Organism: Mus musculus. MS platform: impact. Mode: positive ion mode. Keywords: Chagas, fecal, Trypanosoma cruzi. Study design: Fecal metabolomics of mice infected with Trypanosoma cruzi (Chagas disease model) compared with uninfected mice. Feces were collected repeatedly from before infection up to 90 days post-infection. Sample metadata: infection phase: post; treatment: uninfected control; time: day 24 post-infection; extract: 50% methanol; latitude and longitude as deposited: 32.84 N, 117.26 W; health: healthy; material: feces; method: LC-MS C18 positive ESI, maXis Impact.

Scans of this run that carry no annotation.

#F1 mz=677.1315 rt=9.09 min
674.104 (421) 673.772 (333) 667.428 (365) 435.256 (303) 233.177 (318) 177.117 (529) 175.136 (654) 157.128 (349) 133.090 (599) 117.094 (999) 115.080 (361) 99.085 (367) 89.064 (384) 87.049 (301)

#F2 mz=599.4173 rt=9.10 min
595.368 (452) 563.379 (425) 505.334 (570) 448.301 (265) 447.293 (800) 389.254 (707) 371.242 (253) 363.198 (267) 233.178 (354) 177.116 (257) 175.136 (539) 133.090 (309) 117.096 (999) 87.048 (311)

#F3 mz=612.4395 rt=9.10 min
610.732 (550) 610.396 (818) 610.059 (999) 563.379 (516) 505.332 (847) 447.290 (972) 389.251 (808) 355.072 (378) 349.185 (370) 313.204 (378) 175.136 (407) 157.125 (372) 133.089 (386) 117.094 (743)

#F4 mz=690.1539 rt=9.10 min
688.442 (577) 688.104 (315) 563.370 (316) 505.339 (407) 447.294 (321) 433.273 (256) 389.252 (332) 233.178 (302) 177.115 (386) 175.137 (646) 157.126 (312) 133.089 (455) 117.095 (999) 115.079 (371)

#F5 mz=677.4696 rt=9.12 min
565.360 (223) 505.335 (268) 447.293 (254) 389.255 (275) 233.178 (281) 177.117 (480) 175.138 (686) 157.127 (263) 144.082 (320) 133.089 (614) 117.095 (999) 99.085 (372) 89.065 (458) 87.048 (350)

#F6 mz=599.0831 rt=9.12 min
596.382 (478) 595.725 (383) 595.371 (552) 563.376 (559) 505.335 (685) 448.299 (413) 447.294 (999) 390.258 (422) 389.254 (848) 331.209 (451) 233.176 (410) 175.136 (548) 133.088 (374) 117.096 (936)

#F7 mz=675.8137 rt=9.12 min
673.760 (484) 607.396 (361) 505.329 (601) 447.292 (447) 389.248 (455) 233.176 (592) 177.116 (595) 175.136 (999) 157.125 (505) 133.089 (671) 117.095 (932) 115.080 (520) 99.084 (494) 89.065 (579)

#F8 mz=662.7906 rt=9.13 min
659.767 (357) 659.433 (360) 447.294 (333) 391.234 (321) 389.255 (336) 177.117 (362) 175.136 (733) 157.126 (448) 133.089 (638) 117.095 (999) 115.079 (511) 99.085 (431) 89.064 (388) 87.049 (378)

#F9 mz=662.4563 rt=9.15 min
659.771 (310) 659.439 (553) 563.371 (307) 447.289 (378) 389.253 (321) 233.177 (405) 177.114 (337) 175.137 (575) 157.126 (470) 133.090 (739) 117.095 (999) 115.080 (450) 99.085 (587) 89.064 (512)

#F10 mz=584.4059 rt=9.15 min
582.361 (349) 563.375 (375) 551.339 (399) 506.345 (411) 505.336 (446) 490.314 (328) 448.296 (329) 447.295 (999) 389.252 (842) 377.215 (390) 301.161 (361) 175.136 (792) 157.126 (424) 117.095 (677)

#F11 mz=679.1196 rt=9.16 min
679.114 (999) 677.414 (59) 655.391 (67) 621.420 (74) 597.348 (53) 563.379 (76) 505.339 (104) 447.291 (115) 389.252 (104) 175.136 (94) 157.126 (69) 133.090 (82) 117.096 (218) 89.065 (63)

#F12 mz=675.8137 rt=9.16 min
674.106 (418) 673.773 (519) 673.436 (574) 655.383 (482) 621.417 (450) 563.378 (440) 505.332 (523) 447.294 (757) 389.250 (599) 175.136 (598) 133.091 (522) 117.095 (999) 99.085 (431) 87.049 (383)

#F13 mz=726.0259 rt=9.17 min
679.459 (356) 621.420 (460) 563.376 (452) 505.334 (680) 447.293 (690) 389.251 (584) 331.211 (266) 233.177 (441) 186.127 (289) 175.136 (800) 157.126 (367) 117.095 (999) 115.079 (332) 99.085 (249)

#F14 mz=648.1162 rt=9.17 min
505.335 (320) 447.296 (284) 389.253 (405) 331.212 (247) 233.177 (271) 177.115 (264) 175.136 (532) 157.126 (371) 133.090 (604) 117.095 (999) 115.080 (330) 99.085 (271) 89.066 (243) 87.049 (280)

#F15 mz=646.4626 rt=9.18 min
644.754 (500) 643.419 (448) 643.162 (312) 563.375 (346) 505.338 (400) 447.289 (468) 389.248 (380) 233.177 (372) 175.136 (761) 133.090 (765) 117.096 (999) 99.085 (477) 89.065 (466) 87.048 (356)

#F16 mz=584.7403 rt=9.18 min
581.711 (466) 581.381 (560) 563.378 (588) 505.332 (758) 447.294 (975) 403.253 (322) 389.249 (598) 331.212 (346) 313.203 (332) 184.893 (351) 175.138 (705) 117.095 (999) 115.081 (547) 87.049 (371)

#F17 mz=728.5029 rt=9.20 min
728.499 (999) 679.462 (50) 621.419 (62) 563.377 (72) 505.335 (88) 447.294 (112) 389.252 (89) 331.212 (34) 233.177 (35) 186.127 (39) 175.136 (68) 157.107 (32) 117.096 (82) 99.085 (28)

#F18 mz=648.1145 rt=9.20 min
625.378 (290) 621.418 (361) 563.377 (462) 505.339 (363) 447.293 (713) 393.212 (369) 389.249 (470) 313.201 (280) 177.117 (343) 175.137 (633) 157.126 (264) 133.090 (435) 117.095 (999) 115.080 (297)

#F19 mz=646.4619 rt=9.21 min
644.755 (394) 644.423 (469) 621.422 (444) 563.378 (603) 505.333 (484) 447.294 (874) 393.211 (392) 389.253 (507) 233.175 (364) 177.116 (464) 175.136 (918) 133.090 (653) 117.095 (999) 115.080 (524)

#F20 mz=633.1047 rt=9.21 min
630.084 (582) 563.377 (554) 505.329 (457) 447.288 (709) 389.249 (636) 371.238 (381) 233.176 (435) 177.117 (487) 175.136 (448) 157.125 (455) 133.090 (787) 117.095 (999) 99.086 (482) 87.049 (392)

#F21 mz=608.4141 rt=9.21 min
606.065 (442) 605.738 (999) 605.399 (844) 563.374 (335) 505.335 (798) 447.295 (895) 389.250 (921) 333.153 (313) 313.201 (344) 175.136 (474) 133.088 (475) 117.095 (755) 103.044 (323) 87.048 (300)

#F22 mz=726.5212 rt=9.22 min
679.461 (384) 621.420 (464) 563.377 (573) 505.337 (615) 447.294 (727) 389.252 (555) 233.178 (377) 175.137 (725) 157.126 (356) 133.091 (261) 117.095 (999) 115.080 (312) 99.085 (423) 87.048 (256)

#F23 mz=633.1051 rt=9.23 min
621.420 (326) 563.379 (495) 505.334 (589) 447.293 (729) 407.226 (390) 389.251 (691) 331.212 (326) 233.178 (353) 177.118 (294) 175.137 (706) 133.090 (609) 117.096 (999) 115.080 (360) 89.065 (310)

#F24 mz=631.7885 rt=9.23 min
629.742 (370) 629.411 (407) 621.419 (411) 563.378 (592) 505.333 (752) 447.293 (862) 389.253 (925) 349.188 (422) 177.117 (363) 175.136 (757) 157.126 (498) 133.090 (620) 117.095 (999) 87.050 (390)

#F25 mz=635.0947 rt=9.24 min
635.089 (999) 632.411 (57) 632.162 (59) 621.418 (71) 563.373 (93) 505.333 (151) 447.294 (186) 389.253 (118) 349.186 (59) 313.200 (55) 233.177 (64) 175.138 (91) 133.089 (62) 117.095 (142)

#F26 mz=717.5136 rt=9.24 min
714.478 (371) 714.144 (500) 713.806 (999) 563.374 (302) 505.338 (364) 447.295 (494) 389.252 (398) 233.178 (427) 175.137 (539) 157.127 (370) 133.089 (290) 117.095 (940) 115.080 (391) 99.086 (302)

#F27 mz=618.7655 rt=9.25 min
615.407 (426) 595.371 (410) 563.376 (545) 505.337 (871) 447.296 (941) 389.256 (959) 363.201 (448) 175.137 (666) 157.125 (410) 133.090 (661) 117.096 (999) 115.080 (443) 99.085 (531) 87.050 (578)

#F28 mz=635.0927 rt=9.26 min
635.089 (999) 621.420 (95) 563.373 (112) 505.333 (124) 476.301 (51) 447.291 (158) 407.229 (67) 389.250 (158) 349.184 (71) 331.213 (55) 313.201 (79) 175.136 (120) 133.090 (60) 117.096 (146)

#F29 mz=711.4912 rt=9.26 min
708.466 (339) 708.129 (373) 707.789 (280) 447.289 (282) 349.185 (289) 233.177 (351) 177.115 (414) 175.136 (780) 133.091 (501) 117.096 (999) 115.080 (533) 99.085 (350) 89.065 (599) 87.049 (351)

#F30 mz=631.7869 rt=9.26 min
630.083 (558) 629.744 (999) 629.410 (896) 621.416 (553) 581.349 (339) 563.376 (583) 505.332 (714) 447.293 (835) 389.251 (674) 349.187 (370) 233.176 (367) 175.136 (672) 117.095 (687) 87.049 (341)
